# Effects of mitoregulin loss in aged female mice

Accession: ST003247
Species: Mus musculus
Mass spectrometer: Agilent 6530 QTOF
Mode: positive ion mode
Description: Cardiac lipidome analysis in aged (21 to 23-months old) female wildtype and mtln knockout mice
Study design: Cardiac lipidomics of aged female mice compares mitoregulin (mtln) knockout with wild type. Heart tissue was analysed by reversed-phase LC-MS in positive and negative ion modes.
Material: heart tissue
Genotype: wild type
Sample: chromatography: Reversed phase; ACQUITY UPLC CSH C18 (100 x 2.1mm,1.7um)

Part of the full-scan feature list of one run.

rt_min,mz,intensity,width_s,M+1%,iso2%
1.14,426.316,1.9e3,9,-,-
1.16,570.826,2.1e4,14,64,-
1.16,981.567,6.7e3,11,69,26
1.16,440.799,5.5e3,8,-,-
1.16,647.437,3.3e3,11,-,-
1.16,368.346,3.0e3,9,-,-
1.16,546.672,2.7e3,30,-,-
1.16,896.574,2.5e3,19,-,-
1.16,518.851,2.3e3,47,-,-
1.17,537.261,1.8e4,11,36,-
1.17,642.849,2.1e3,8,-,-
1.18,547.287,2.3e4,10,-,-
1.18,462.273,7.9e3,27,-,-
1.18,362.228,3.3e3,9,-,-
1.18,633.302,2.2e3,5,-,-
1.19,474.283,1.2e4,15,-,-
1.19,656.298,4.5e3,11,-,-
1.19,528.295,3.6e3,8,-,-
1.19,572.335,1.9e3,9,-,-
1.20,662.405,9.5e3,17,83,-
1.20,486.287,3.0e3,10,-,-
1.22,368.280,9.4e3,11,23,-
1.22,1140.641,7.3e3,11,73,24
1.22,1334.890,6.0e3,21,77,34
1.22,279.122,5.6e3,13,-,-
1.22,580.359,3.8e3,19,-,-
1.22,386.276,3.2e3,6,-,-
1.22,285.289,2.4e3,7,-,-
1.22,531.345,2.0e3,5,-,-
1.22,1323.800,2.0e3,6,-,-
1.23,1079.709,6.7e3,31,68,-
1.23,127.039,4.7e3,14,-,-
1.23,367.105,3.8e3,18,-,-
1.23,458.255,2.4e3,10,-,-
1.23,531.280,2.3e3,5,-,-
1.23,147.066,2.3e3,13,-,-
1.24,135.080,2.1e4,18,-,-
1.24,835.425,3.7e3,15,-,-
1.24,145.049,2.2e3,11,-,-
1.25,372.290,4.5e3,10,-,-
